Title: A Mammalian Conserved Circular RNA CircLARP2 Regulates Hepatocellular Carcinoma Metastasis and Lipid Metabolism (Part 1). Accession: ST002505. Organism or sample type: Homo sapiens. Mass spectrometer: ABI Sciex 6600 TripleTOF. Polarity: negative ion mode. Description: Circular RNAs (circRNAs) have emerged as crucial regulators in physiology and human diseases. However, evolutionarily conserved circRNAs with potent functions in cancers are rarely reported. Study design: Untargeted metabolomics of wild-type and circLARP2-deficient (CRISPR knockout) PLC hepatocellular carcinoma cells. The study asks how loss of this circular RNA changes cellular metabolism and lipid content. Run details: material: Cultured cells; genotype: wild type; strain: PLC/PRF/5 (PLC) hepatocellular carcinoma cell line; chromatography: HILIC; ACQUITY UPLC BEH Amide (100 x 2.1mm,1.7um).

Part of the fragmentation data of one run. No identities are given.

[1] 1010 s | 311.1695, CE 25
"Ion m/z","relative abundance"
"146.9614","530"
"174.9559","9125"
"223.0403","929"
"241.0506","712"
"267.0294","803"
"311.1694","9999"

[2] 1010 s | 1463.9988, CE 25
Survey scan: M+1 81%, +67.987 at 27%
"Ion m/z","relative abundance"
"152.9954","2978"
"253.2198","1833"
"267.2335","2001"
"281.2499","9999"
"301.9016","3239"
"417.2446","1371"
"513.0518","1165"
"597.9468","1188"
"855.4629","1122"
"894.3489","1098"
"982.0164","1248"
"1072.6678","1238"
"1207.6288","1344"
"1464.0016","2272"

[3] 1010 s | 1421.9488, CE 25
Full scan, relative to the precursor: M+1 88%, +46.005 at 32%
"Ion m/z","relative abundance"
"152.9950","3798"
"253.2187","9999"
"254.9130","2505"
"281.2488","6933"
"301.9543","4990"
"345.2045","2966"
"1421.9447","3525"

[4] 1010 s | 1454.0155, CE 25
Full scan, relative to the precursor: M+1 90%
"Ion m/z","relative abundance"
"78.9582","2688"
"96.9689","397"
"152.9955","4060"
"253.2180","200"
"279.2339","4575"
"281.2496","9999"
"415.2267","1631"
"417.2427","2558"
"433.2365","600"
"435.2535","970"
"697.4852","1499"
"699.5007","1451"
"835.4912","180"
"1454.0173","913"

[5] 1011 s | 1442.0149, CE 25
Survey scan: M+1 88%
"Ion m/z","relative abundance"
"78.9582","2954"
"152.9955","4853"
"253.2180","1581"
"267.2339","3110"
"269.2486","696"
"279.2346","940"
"281.2497","9999"
"295.2653","828"
"403.2277","1306"
"417.2428","2639"
"435.2541","742"
"685.4864","1291"
"699.5006","1468"
"1442.0060","1285"

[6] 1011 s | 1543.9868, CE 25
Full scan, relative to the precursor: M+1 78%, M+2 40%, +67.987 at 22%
"Ion m/z","relative abundance"
"78.9583","862"
"82.6061","813"
"99.4781","876"
"112.3073","900"
"135.1450","1138"
"139.5735","946"
"152.9957","2678"
"279.2327","4314"
"281.2491","9999"
"417.2432","1335"
"823.6501","1020"
"855.4607","2003"
"857.4944","1077"
"1475.9962","5258"

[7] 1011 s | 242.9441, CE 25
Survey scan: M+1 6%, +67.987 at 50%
"Ion m/z","relative abundance"
"146.9607","2593"
"148.9569","123"
"174.9559","9999"
"215.7765","219"

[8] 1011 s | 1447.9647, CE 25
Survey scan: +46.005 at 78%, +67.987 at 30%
"Ion m/z","relative abundance"
"134.0058","3310"
"138.8692","2893"
"147.0008","3164"
"150.0288","3232"
"152.9963","5351"
"253.2172","5595"
"279.2330","5839"
"281.2492","9999"
"306.9563","3637"
"418.6791","3747"
"489.7080","3518"
"1057.7009","3584"
"1111.0325","3540"
"1179.9990","3454"

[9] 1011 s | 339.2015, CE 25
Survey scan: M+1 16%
"Ion m/z","relative abundance"
"153.9625","287"
"165.8186","301"
"252.8474","316"
"339.2009","9999"

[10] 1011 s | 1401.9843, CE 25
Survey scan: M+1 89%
"Ion m/z","relative abundance"
"78.9582","4785"
"152.9955","7968"
"253.2181","7504"
"255.2338","9281"
"279.2339","836"
"281.2496","9999"
"389.2114","2734"
"391.2269","3474"
"407.2224","1070"
"409.2387","1251"
"417.2427","2369"
"671.4680","2998"
"673.4836","2881"
"1401.9847","2492"

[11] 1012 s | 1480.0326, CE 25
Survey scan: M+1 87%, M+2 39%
"Ion m/z","relative abundance"
"78.9581","2822"
"96.9687","439"
"152.9955","4209"
"279.2338","1339"
"281.2495","9999"
"305.2498","2553"
"307.2654","586"
"415.2301","377"
"417.2430","2246"
"435.2530","748"
"441.2436","1031"
"699.4957","1056"
"723.4996","1196"
"1480.0287","735"

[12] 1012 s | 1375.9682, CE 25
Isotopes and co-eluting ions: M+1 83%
"Ion m/z","relative abundance"
"78.9582","3427"
"152.9955","5873"
"227.2021","2472"
"253.2183","3344"
"255.2337","9999"
"281.2496","4882"
"301.9005","913"
"363.1962","1003"
"391.2276","3645"
"409.2381","1531"
"417.2410","1020"
"645.4540","2367"
"673.4874","2020"
"1375.9772","1843"

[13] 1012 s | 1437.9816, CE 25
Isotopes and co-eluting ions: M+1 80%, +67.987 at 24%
"Ion m/z","relative abundance"
"78.9583","1047"
"152.9956","3852"
"253.2174","3010"
"255.2330","5717"
"267.2336","4108"
"269.2508","1783"
"281.2495","9999"
"295.2654","1050"
"389.2098","880"
"391.2259","807"
"417.2447","1106"
"831.4578","1405"
"843.4631","1042"
"1437.9891","5678"

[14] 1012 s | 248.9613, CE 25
"Ion m/z","relative abundance"
"99.9251","141"
"112.9849","9999"
"158.9371","118"
"180.9735","189"
"187.9427","117"
"237.8372","124"

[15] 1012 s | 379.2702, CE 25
"Ion m/z","relative abundance"
"119.0593","449"
"174.9559","9999"
"242.9443","584"
"311.1693","1568"
"335.2310","553"

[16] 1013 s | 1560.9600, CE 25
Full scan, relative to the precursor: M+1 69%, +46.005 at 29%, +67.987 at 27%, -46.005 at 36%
"Ion m/z","relative abundance"
"85.9586","4604"
"95.3470","4104"
"105.5426","4616"
"106.1431","5102"
"112.2968","4980"
"152.9946","5517"
"176.0618","4409"
"215.8973","9999"
"281.2504","8583"
"320.9400","4624"
"1160.2450","5248"

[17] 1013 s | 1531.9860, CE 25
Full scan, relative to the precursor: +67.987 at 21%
"Ion m/z","relative abundance"
"78.9579","1330"
"81.0742","1110"
"103.4888","1095"
"152.9951","1373"
"267.2340","2456"
"281.2490","9999"
"301.9002","1656"
"369.0880","1251"
"417.2452","2278"
"780.2784","1352"
"843.4546","2434"
"857.4861","1503"
"1388.9524","1496"
"1463.9985","4272"

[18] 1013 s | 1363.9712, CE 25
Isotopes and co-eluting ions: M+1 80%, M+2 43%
"Ion m/z","relative abundance"
"152.9957","4482"
"185.8823","2693"
"217.8349","2827"
"241.2182","4135"
"255.2345","9999"
"281.2517","3964"
"391.2288","2766"

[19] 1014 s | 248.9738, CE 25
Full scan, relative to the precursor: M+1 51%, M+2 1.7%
"Ion m/z","relative abundance"
"99.9252","76"
"112.9850","5488"
"180.9729","150"
"248.9740","9999"

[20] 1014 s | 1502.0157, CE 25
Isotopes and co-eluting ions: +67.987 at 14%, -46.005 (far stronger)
"Ion m/z","relative abundance"
"90.5216","840"
"141.6001","819"
"148.7818","821"
"152.9952","2907"
"218.2592","955"
"279.2363","1352"
"281.2485","9999"
"305.2489","2539"
"417.2415","2001"
"444.2762","890"
"805.5063","954"
"881.4648","1089"
"1127.3955","886"
"1502.0049","1269"

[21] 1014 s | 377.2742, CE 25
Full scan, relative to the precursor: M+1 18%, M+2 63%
"Ion m/z","relative abundance"
"75.1433","7529"
"140.4047","7016"
"206.4029","7348"
"290.5999","9999"
"301.4252","7089"

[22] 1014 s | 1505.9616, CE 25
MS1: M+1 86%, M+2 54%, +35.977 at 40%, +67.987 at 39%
"Ion m/z","relative abundance"
"152.9955","6415"
"165.9262","1843"
"249.5140","1894"
"255.2328","4104"
"281.2500","9999"
"301.9484","4702"
"417.2399","2419"
"888.0898","2062"
"898.1774","2270"
"922.9433","1874"
"1344.1141","2176"
"1437.9735","4360"

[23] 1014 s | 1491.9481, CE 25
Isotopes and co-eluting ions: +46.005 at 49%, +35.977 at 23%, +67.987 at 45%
"Ion m/z","relative abundance"
"78.9575","2295"
"152.9956","5024"
"253.2190","2456"
"279.2341","3657"
"281.2499","9999"
"372.3397","2145"
"1298.7843","2192"
"1423.9662","3676"

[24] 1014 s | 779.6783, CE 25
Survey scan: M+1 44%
"Ion m/z","relative abundance"
"91.1479","7787"
"120.2875","8046"
"147.5909","9550"
"198.2053","9369"
"242.4051","7939"
"245.0490","9999"
"553.3513","9066"

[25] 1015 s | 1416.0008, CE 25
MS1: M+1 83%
"Ion m/z","relative abundance"
"78.9582","4538"
"152.9955","7499"
"253.2181","2983"
"255.2338","5820"
"267.2338","4096"
"269.2495","1959"
"281.2495","9999"
"389.2107","1136"
"391.2268","1957"
"403.2268","1629"
"417.2424","2070"
"673.4847","1743"
"685.4830","1560"
"1416.0028","2126"

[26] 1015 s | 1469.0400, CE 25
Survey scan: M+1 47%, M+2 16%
"Ion m/z","relative abundance"
"78.9582","3942"
"152.9954","6738"
"267.2357","905"
"279.2344","5190"
"280.2388","1195"
"281.2494","9999"
"282.2526","3022"
"295.2655","2888"
"415.2284","1551"
"416.2259","757"
"417.2443","2851"
"433.2399","998"
"713.5121","990"
"1469.0322","1096"

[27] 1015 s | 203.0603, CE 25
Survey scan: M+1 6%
"Ion m/z","relative abundance"
"99.9249","443"
"102.9413","285"
"114.9383","1802"
"118.9658","898"
"156.9989","553"
"158.8937","294"
"158.9281","424"
"158.9972","446"
"160.8926","819"
"161.0129","9999"
"167.1975","238"
"203.0598","2705"

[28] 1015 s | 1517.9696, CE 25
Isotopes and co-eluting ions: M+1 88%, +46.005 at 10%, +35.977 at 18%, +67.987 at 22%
"Ion m/z","relative abundance"
"78.9581","1169"
"83.8383","981"
"152.9954","1831"
"186.9288","994"
"208.9182","977"
"216.0717","1009"
"253.2180","2551"
"255.2325","1433"
"279.2346","1633"
"281.2502","9999"
"503.6905","999"
"774.4038","1034"
"779.3582","940"
"1449.9781","4040"

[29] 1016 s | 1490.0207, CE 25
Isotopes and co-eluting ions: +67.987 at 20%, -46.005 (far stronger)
"Ion m/z","relative abundance"
"152.9953","6274"
"214.8925","4743"
"279.2345","4902"
"281.2495","9999"
"295.2648","2702"
"412.4436","1874"
"417.2458","2337"
"484.3610","2162"
"531.0909","2093"
"871.4855","2937"
"1490.0400","4482"

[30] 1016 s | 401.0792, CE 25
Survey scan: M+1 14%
"Ion m/z","relative abundance"
"112.9849","6982"
"313.0999","5180"
"331.1112","9999"
"357.0914","5610"

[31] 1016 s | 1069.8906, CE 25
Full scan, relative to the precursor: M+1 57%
"Ion m/z","relative abundance"
"142.0333","2384"
"215.1936","4570"
"258.0739","2351"
"508.8033","2330"
"735.2310","2333"
"1009.8696","9999"

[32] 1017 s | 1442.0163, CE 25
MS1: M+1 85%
"Ion m/z","relative abundance"
"78.9581","3078"
"152.9955","5068"
"253.2184","987"
"267.2339","3430"
"269.2490","550"
"279.2339","1175"
"281.2496","9999"
"295.2646","679"
"403.2264","1162"
"417.2426","2873"
"435.2531","999"
"685.4838","1488"
"699.5001","1384"
"1442.0120","1327"

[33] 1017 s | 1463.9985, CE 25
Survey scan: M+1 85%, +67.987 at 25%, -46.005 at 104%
"Ion m/z","relative abundance"
"78.9582","948"
"152.9952","2135"
"253.2189","861"
"255.2325","745"
"267.2340","2922"
"279.2333","936"
"281.2495","9999"
"295.2660","833"
"403.2276","728"
"417.2424","1655"
"829.4419","641"
"843.4622","1567"
"857.4766","1560"
"1463.9995","4023"

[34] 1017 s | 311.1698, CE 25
"Ion m/z","relative abundance"
"146.1154","124"
"146.9610","831"
"149.0961","126"
"174.9559","9999"
"216.7869","161"
"223.0402","257"
"241.0517","156"
"242.9440","347"
"267.0293","270"
"311.1696","6664"

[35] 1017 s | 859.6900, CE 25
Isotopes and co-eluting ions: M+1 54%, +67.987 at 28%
"Ion m/z","relative abundance"
"165.1936","1512"
"168.0430","1626"
"216.1353","2184"
"236.7503","1340"
"268.3079","1825"
"314.3111","1294"
"679.4509","1388"
"799.6708","9999"

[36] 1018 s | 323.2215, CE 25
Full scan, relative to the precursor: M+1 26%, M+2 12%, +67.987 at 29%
"Ion m/z","relative abundance"
"102.9558","2578"
"135.0690","1113"
"158.8073","1025"
"163.1513","1023"
"169.8201","1003"
"174.9562","961"
"255.2336","9999"
"265.1488","1362"
"280.2873","1261"
"323.2230","2929"

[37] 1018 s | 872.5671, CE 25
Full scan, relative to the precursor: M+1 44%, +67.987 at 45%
"Ion m/z","relative abundance"
"100.9212","3091"
"112.9852","9999"
"119.1853","2435"
"163.4937","2917"
"176.4563","2563"
"218.7612","3022"
"238.6971","2649"
"283.4338","2676"

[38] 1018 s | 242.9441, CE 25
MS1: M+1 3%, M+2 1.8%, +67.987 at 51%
"Ion m/z","relative abundance"
"146.9608","2561"
"148.9558","138"
"174.9559","9999"
"189.0083","106"

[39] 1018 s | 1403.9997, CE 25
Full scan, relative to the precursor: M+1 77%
"Ion m/z","relative abundance"
"78.9582","2722"
"96.9688","350"
"152.9955","4287"
"253.2179","269"
"255.2337","9999"
"281.2496","5273"
"282.2515","275"
"391.2270","3842"
"409.2376","1514"
"417.2422","976"
"673.4843","3918"
"729.5125","343"
"809.4785","353"
"1403.9988","1341"

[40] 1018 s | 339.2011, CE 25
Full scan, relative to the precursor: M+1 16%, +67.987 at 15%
"Ion m/z","relative abundance"
"112.9850","281"
"113.0692","240"
"124.8560","291"
"126.9035","288"
"339.2009","9999"

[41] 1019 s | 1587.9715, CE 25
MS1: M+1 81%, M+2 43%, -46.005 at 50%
"Ion m/z","relative abundance"
"171.8871","3342"
"217.8298","5239"
"219.3832","3652"
"255.2333","5488"
"259.9678","4253"
"281.2516","9999"
"526.2493","3571"

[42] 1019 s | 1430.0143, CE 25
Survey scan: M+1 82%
"Ion m/z","relative abundance"
"78.9582","2683"
"96.9688","332"
"152.9955","4318"
"253.2182","599"
"255.2338","4606"
"281.2496","9999"
"282.2532","469"
"391.2268","1642"
"409.2374","680"
"417.2429","2514"
"435.2535","834"
"673.4847","1671"
"699.4995","1622"
"1430.0170","1105"

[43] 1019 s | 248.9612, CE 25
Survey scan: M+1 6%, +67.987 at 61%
"Ion m/z","relative abundance"
"99.9254","145"
"112.9849","9999"
"115.9202","129"
"180.9726","153"

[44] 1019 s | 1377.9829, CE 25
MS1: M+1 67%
"Ion m/z","relative abundance"
"78.9582","2262"
"136.8449","531"
"152.9953","3979"
"255.2336","9999"
"256.2382","791"
"281.2508","2927"
"301.9013","1443"
"355.9987","453"
"391.2264","3139"
"409.2404","1113"
"647.4702","1820"
"673.4852","1459"
"679.7103","508"
"1149.0304","516"

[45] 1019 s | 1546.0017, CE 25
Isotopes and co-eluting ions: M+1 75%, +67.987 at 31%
"Ion m/z","relative abundance"
"94.9151","912"
"100.7241","878"
"112.2963","1028"
"152.9957","2223"
"163.5154","1105"
"274.2090","917"
"281.2498","9999"
"284.5628","1084"
"295.0203","1080"
"417.2420","2496"
"736.0385","1116"
"857.4731","2719"
"1045.6014","1247"
"1478.0001","3374"

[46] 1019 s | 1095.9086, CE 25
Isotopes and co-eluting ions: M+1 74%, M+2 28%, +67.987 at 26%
"Ion m/z","relative abundance"
"78.9578","1276"
"133.8872","1273"
"168.0438","1970"
"255.2335","5541"
"278.0960","1506"
"281.2490","1938"
"301.9505","2221"
"349.0239","1485"
"579.6852","1378"
"625.1972","1378"
"640.5054","1273"
"751.6112","1761"
"779.6478","5703"
"1035.8893","9999"

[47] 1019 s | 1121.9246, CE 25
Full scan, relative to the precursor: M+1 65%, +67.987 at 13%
"Ion m/z","relative abundance"
"168.0436","4575"
"215.9349","1571"
"278.0469","1593"
"281.2508","8002"
"334.2634","1470"
"499.7428","1439"
"777.6293","1870"
"779.6489","7963"
"1061.8992","9999"

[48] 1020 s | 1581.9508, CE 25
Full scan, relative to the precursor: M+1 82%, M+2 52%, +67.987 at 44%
"Ion m/z","relative abundance"
"105.3921","7524"
"126.9995","7485"
"141.2229","7704"
"152.9950","8095"
"164.8533","9540"
"186.6311","8285"
"207.0052","8007"
"208.3174","8495"
"269.2384","7504"
"280.0079","8207"
"524.9802","8236"
"1049.7268","9369"
"1222.1835","9999"

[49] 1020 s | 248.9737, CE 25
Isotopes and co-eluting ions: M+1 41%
"Ion m/z","relative abundance"
"99.9252","67"
"112.9849","3476"
"180.9725","77"
"248.9740","9999"

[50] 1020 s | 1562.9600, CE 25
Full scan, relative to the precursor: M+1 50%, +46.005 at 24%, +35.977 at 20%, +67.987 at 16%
"Ion m/z","relative abundance"
"83.5417","2946"
"88.9671","3257"
"103.4724","3069"
"125.6550","2998"
"148.8251","3015"
"169.7940","3032"
"187.5970","3088"
"214.7811","3525"
"256.2370","3225"
"281.2491","5839"
"301.9502","9999"
"645.1719","3564"
"1233.6744","3205"
"1426.9845","4179"

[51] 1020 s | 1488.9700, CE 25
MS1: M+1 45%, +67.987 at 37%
"Ion m/z","relative abundance"
"122.1048","5288"
"149.9106","5190"
"152.9965","5981"
"175.9917","4775"
"202.1900","5019"
"281.2499","9984"
"301.8916","9999"
"317.1313","6489"
"344.9442","6752"
"436.9920","8402"
"893.4250","7270"

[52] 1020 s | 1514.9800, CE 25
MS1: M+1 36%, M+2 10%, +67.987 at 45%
"Ion m/z","relative abundance"
"81.0048","6601"
"281.2495","9999"
"344.9465","8046"
"418.9865","7655"

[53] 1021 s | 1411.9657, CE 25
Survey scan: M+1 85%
"Ion m/z","relative abundance"
"136.9533","4960"
"142.8787","5605"
"152.9962","8608"
"170.1132","5244"
"186.9376","5024"
"209.8631","5722"
"253.2196","9999"
"281.2527","7699"
"313.1903","5253"
"401.4602","6699"
"587.9949","5756"
"1358.9768","6752"

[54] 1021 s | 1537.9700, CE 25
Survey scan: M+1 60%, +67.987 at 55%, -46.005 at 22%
"Ion m/z","relative abundance"
"118.4799","4226"
"185.4001","4218"
"191.8087","5019"
"281.2501","9999"
"452.7630","3999"
"610.2322","4091"
"993.0408","4130"

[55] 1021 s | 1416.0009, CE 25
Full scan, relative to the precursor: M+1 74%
"Ion m/z","relative abundance"
"78.9581","5151"
"152.9955","8368"
"253.2177","3728"
"255.2338","6191"
"267.2341","3762"
"269.2500","1700"
"281.2497","9999"
"389.2118","1022"
"391.2266","1448"
"417.2431","2337"
"435.2563","984"
"673.4778","1526"
"685.4857","1417"
"1416.0018","2053"

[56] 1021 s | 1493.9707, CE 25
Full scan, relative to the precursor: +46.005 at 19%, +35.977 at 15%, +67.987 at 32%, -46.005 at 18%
"Ion m/z","relative abundance"
"78.9583","732"
"118.8601","732"
"152.9958","3374"
"215.8918","1063"
"255.2336","8329"
"256.2141","808"
"281.2497","9999"
"305.2522","870"
"349.2885","749"
"391.2285","1230"
"417.2445","1503"
"652.1109","820"
"831.4614","2549"
"1425.9880","4716"

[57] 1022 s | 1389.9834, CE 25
"Ion m/z","relative abundance"
"78.9581","4951"
"118.0890","1692"
"152.9955","7826"
"215.1312","3532"
"241.2181","2849"
"255.2333","9999"
"267.2336","2104"
"269.2495","2029"
"281.2492","5585"
"391.2316","2863"
"409.2366","2031"
"659.4676","2737"
"858.0878","1922"
"1389.9774","2810"

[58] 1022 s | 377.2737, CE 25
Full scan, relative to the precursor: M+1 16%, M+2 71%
"Ion m/z","relative abundance"
"93.8832","9086"
"121.1603","9101"
"308.0473","9960"
"349.7041","9999"
"354.3449","9740"

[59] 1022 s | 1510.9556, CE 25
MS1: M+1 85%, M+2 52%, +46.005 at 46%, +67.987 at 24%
"Ion m/z","relative abundance"
"121.7119","5087"
"153.7664","4951"
"255.2339","9999"
"281.2531","9369"
"282.0037","5024"
"482.3871","6225"
"1187.3232","7040"

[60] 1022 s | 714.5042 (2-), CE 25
"Ion m/z","relative abundance"
"75.3359","273"
"109.2627","272"
"152.9957","796"
"253.2182","815"
"255.2334","2129"
"281.2496","9999"
"282.2529","1222"
"283.2630","367"
"391.2277","795"
"417.2414","1207"
"582.3777","322"
"639.2850","329"
"714.5091","494"
"727.2034","329"

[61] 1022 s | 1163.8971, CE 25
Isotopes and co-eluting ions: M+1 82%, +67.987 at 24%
"Ion m/z","relative abundance"
"112.9849","9999"
"220.1887","823"
"624.8216","868"
"883.7578","869"

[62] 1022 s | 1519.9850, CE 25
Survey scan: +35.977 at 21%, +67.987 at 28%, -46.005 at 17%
"Ion m/z","relative abundance"
"78.9577","970"
"91.2197","1101"
"152.9953","2453"
"153.4777","1127"
"205.7165","1062"
"255.2336","4118"
"281.2498","9999"
"301.9476","2553"
"417.2437","1455"
"632.1009","1067"
"831.4562","1961"
"857.4804","3274"
"1451.9916","6830"

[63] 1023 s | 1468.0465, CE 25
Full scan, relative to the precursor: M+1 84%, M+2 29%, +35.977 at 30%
"Ion m/z","relative abundance"
"78.9582","2232"
"81.0444","744"
"152.9954","5371"
"174.8814","730"
"221.7507","731"
"255.2346","2185"
"276.8526","842"
"279.2335","3142"
"281.2495","9999"
"293.2502","759"
"295.2660","1627"
"417.2432","2785"
"655.6630","927"
"1135.3566","888"

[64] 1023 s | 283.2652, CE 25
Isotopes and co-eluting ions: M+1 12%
"Ion m/z","relative abundance"
"258.9626","473"
"283.2651","9999"

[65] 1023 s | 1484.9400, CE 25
"Ion m/z","relative abundance"
"152.9952","6069"
"281.2485","9999"
"282.2527","3847"
"300.2881","4318"
"346.7536","3684"
"722.5325","3571"
"1157.7435","3925"

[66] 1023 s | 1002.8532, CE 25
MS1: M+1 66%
"Ion m/z","relative abundance"
"77.3997","7660"
"139.3056","8232"
"427.7441","9999"
"916.8037","8490"
"950.7109","9457"

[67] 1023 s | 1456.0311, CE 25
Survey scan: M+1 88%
"Ion m/z","relative abundance"
"78.9582","1957"
"96.9689","233"
"152.9955","2922"
"253.2180","170"
"279.2337","315"
"281.2496","9999"
"282.2526","175"
"283.2656","271"
"417.2427","2961"
"435.2534","1096"
"699.5001","2165"
"755.5268","189"
"835.4959","212"
"1456.0328","814"

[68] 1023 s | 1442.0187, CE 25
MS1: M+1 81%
"Ion m/z","relative abundance"
"78.9582","2829"
"152.9957","5795"
"253.2182","1158"
"255.2340","2311"
"267.2339","4082"
"279.2319","1896"
"281.2497","9999"
"295.2633","758"
"403.2310","1150"
"417.2411","2474"
"435.2512","725"
"685.4891","1283"
"699.5009","1500"
"1442.0065","1899"

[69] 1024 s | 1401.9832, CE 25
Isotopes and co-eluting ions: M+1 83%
"Ion m/z","relative abundance"
"78.9582","4870"
"152.9955","7372"
"253.2182","8017"
"254.2202","867"
"255.2339","8105"
"281.2494","9999"
"389.2110","2990"
"391.2271","2690"
"407.2236","788"
"409.2385","796"
"417.2444","2069"
"671.4692","2374"
"673.4835","3027"
"1401.9746","1792"

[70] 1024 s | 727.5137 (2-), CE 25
"Ion m/z","relative abundance"
"137.9551","190"
"152.9957","908"
"253.2169","200"
"281.2497","9999"
"282.2532","2202"
"417.2424","1289"
"418.2469","369"
"480.3310","212"
"634.7833","190"
"740.8828","215"
"824.1027","197"
"1103.7728","207"
"1207.9539","202"
"1226.0868","247"

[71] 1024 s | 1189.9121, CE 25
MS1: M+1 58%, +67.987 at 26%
"Ion m/z","relative abundance"
"88.1140","721"
"102.8842","655"
"112.9849","9999"
"322.3993","737"
"741.1687","725"
"884.3000","749"

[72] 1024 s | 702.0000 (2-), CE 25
"Ion m/z","relative abundance"
"152.9956","1586"
"255.2337","6708"
"256.2366","1231"
"268.8727","420"
"281.2497","9999"
"282.2533","2348"
"357.4004","416"
"383.5635","408"
"391.2265","1913"
"392.2314","596"
"417.2400","379"
"418.2466","476"
"1158.2429","407"
"1278.1991","553"

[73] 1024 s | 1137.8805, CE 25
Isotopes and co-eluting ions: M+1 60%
"Ion m/z","relative abundance"
"92.0664","747"
"96.0139","805"
"112.9850","9999"
"267.8621","898"
"276.3452","930"
"774.4268","947"

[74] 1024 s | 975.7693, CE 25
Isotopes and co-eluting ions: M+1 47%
"Ion m/z","relative abundance"
"120.9871","7294"
"127.7732","9999"
"146.7274","7240"
"249.6437","7104"
"282.0134","7431"
"392.0706","8910"

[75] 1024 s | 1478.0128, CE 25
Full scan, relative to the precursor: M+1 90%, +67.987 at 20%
"Ion m/z","relative abundance"
"78.9580","606"
"152.9954","1888"
"253.2183","185"
"254.9451","291"
"279.2342","355"
"281.2497","9999"
"282.2523","289"
"283.2658","446"
"417.2432","1601"
"593.2244","190"
"755.5204","178"
"855.4661","191"
"857.4744","2123"
"1478.0182","2004"

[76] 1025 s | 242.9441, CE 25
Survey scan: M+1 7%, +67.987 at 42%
"Ion m/z","relative abundance"
"146.9608","2549"
"174.9559","9999"

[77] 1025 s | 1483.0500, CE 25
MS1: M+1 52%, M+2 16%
"Ion m/z","relative abundance"
"78.9582","3859"
"152.9958","6049"
"238.1680","794"
"279.2350","3352"
"280.2367","946"
"281.2495","9999"
"282.2530","2568"
"307.2667","1231"
"309.2828","3215"
"398.9885","707"
"415.2254","1174"
"417.2429","2275"
"697.4854","898"
"1483.0452","1500"

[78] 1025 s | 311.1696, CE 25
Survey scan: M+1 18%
"Ion m/z","relative abundance"
"93.8753","194"
"146.9603","846"
"174.9559","9999"
"223.0404","346"
"241.0518","225"
"242.9441","362"
"311.1697","9237"

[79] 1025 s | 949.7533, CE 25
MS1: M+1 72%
"Ion m/z","relative abundance"
"89.6973","3391"
"186.3759","3061"
"220.0106","3056"
"284.1360","3672"
"301.9500","9999"

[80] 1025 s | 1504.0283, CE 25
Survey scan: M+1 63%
"Ion m/z","relative abundance"
"78.9582","3798"
"94.9686","3220"
"152.9959","3764"
"281.2497","9999"
"393.7545","3488"
"395.1860","3335"
"451.9461","3178"
"1061.6733","3513"
"1133.3036","3593"

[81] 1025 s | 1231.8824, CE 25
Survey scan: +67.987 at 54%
"Ion m/z","relative abundance"
"84.8844","857"
"112.9849","9999"
"186.0704","883"
"217.8268","1265"
"317.7853","942"
"359.2813","874"
"419.8056","940"

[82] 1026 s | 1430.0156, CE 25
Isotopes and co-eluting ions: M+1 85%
"Ion m/z","relative abundance"
"78.9582","2666"
"152.9955","4472"
"253.2180","904"
"255.2337","4514"
"281.2495","9999"
"283.2650","882"
"391.2270","1837"
"409.2376","765"
"417.2426","2827"
"435.2531","930"
"673.4847","2095"
"699.4999","2135"
"701.5128","377"
"1430.0156","3423"

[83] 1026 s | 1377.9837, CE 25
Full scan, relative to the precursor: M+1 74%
"Ion m/z","relative abundance"
"78.9579","2822"
"137.1071","522"
"152.9959","3410"
"215.7757","948"
"255.2337","9999"
"256.2377","768"
"281.2485","2553"
"391.2258","4004"
"409.2404","1445"
"647.4711","1350"
"673.4888","1947"
"1377.9679","1158"

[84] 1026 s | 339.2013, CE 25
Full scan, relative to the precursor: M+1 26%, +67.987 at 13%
"Ion m/z","relative abundance"
"131.0846","257"
"152.6468","342"
"192.5501","238"
"339.2010","9999"

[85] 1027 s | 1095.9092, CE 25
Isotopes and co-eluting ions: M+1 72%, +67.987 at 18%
"Ion m/z","relative abundance"
"78.9582","1369"
"122.9850","290"
"168.0430","3647"
"253.2188","244"
"255.2340","1296"
"281.2496","3488"
"283.2653","2871"
"301.9004","224"
"751.6160","2868"
"753.6312","3645"
"779.6477","1566"
"781.6640","377"
"1035.8879","9999"
"1036.8805","410"

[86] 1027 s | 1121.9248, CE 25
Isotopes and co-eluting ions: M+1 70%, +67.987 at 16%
"Ion m/z","relative abundance"
"78.9581","1612"
"168.0429","4074"
"217.1182","356"
"281.2498","5688"
"283.2664","2541"
"307.2666","492"
"358.8578","359"
"379.1758","431"
"470.1115","400"
"753.6288","382"
"777.6265","1985"
"779.6479","5839"
"914.9019","363"
"1061.9037","9999"

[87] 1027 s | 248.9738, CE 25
"Ion m/z","relative abundance"
"112.9849","6757"
"180.9727","180"
"248.9740","9999"

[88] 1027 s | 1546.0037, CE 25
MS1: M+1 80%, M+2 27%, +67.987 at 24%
"Ion m/z","relative abundance"
"76.8954","789"
"96.7790","667"
"97.6389","811"
"152.9958","2013"
"155.2858","676"
"205.1775","955"
"215.1075","1335"
"215.1279","881"
"281.2496","9999"
"417.2429","1642"
"445.7815","749"
"857.4738","1974"
"1387.2742","987"
"1478.0173","3078"

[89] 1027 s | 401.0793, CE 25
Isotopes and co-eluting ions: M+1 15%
"Ion m/z","relative abundance"
"112.9851","9379"
"162.9415","1857"
"308.1946","2250"
"313.0995","7289"
"331.1108","9999"
"357.0912","6830"

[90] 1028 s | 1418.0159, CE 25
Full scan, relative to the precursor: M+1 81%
"Ion m/z","relative abundance"
"78.9582","4148"
"152.9956","6967"
"255.2339","9999"
"269.2500","4797"
"281.2496","6694"
"295.2651","858"
"391.2279","4177"
"405.2430","2086"
"409.2377","1539"
"417.2443","1356"
"423.2545","533"
"673.4852","2571"
"687.5004","2925"
"1418.0153","1869"

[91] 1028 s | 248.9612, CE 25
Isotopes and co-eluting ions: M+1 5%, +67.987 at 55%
"Ion m/z","relative abundance"
"112.9849","9999"
"180.9732","242"
"215.9734","117"
